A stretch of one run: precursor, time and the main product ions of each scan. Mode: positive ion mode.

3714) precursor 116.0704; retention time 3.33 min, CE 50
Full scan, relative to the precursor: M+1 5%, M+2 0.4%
above 33% of base peak: 70.065
8-33%: 116.071

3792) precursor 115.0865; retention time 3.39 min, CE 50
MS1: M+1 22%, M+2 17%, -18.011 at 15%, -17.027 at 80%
above 33% of base peak: 70.065
8-33%: 115.087
below 8%: 41.440, 42.528, 78.674, 89.731, 101.090

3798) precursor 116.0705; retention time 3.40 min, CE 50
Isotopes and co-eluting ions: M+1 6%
above 33% of base peak: 70.065
8-33%: 116.071

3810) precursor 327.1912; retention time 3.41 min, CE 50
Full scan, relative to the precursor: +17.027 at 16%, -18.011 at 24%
above 33% of base peak: 114.055, 228.409
8-33%: 89.714, 96.594, 109.868, 121.558

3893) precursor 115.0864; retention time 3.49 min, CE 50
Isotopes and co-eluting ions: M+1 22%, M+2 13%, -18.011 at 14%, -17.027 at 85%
above 33% of base peak: 70.065
8-33%: 115.087
below 8%: 54.737, 72.199

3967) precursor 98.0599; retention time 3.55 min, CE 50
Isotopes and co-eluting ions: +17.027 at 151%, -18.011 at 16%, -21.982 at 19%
above 33% of base peak: 70.065
8-33%: 98.060

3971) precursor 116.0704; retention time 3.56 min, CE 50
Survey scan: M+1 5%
above 33% of base peak: 70.065
8-33%: 116.070

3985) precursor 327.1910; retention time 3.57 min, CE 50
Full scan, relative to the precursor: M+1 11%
above 33% of base peak: 82.900, 114.056, 132.987, 153.182

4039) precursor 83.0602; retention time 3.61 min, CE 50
above 33% of base peak: 83.060
8-33%: 42.034

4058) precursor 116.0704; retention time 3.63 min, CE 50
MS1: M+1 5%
above 33% of base peak: 70.065
8-33%: 116.071

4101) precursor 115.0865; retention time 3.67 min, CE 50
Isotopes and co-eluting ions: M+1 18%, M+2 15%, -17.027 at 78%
above 33% of base peak: 70.065
below 8%: 40.780, 43.896, 50.032, 115.087

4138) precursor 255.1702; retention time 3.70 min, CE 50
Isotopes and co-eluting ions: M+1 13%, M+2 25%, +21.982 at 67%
above 33% of base peak: 70.065, 79.013, 86.097, 142.184, 162.185, 210.132, 216.156, 255.171

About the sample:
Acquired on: Thermo Orbitrap Exploris 240
Run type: blank
Sample: material: Bacterial cells
Title: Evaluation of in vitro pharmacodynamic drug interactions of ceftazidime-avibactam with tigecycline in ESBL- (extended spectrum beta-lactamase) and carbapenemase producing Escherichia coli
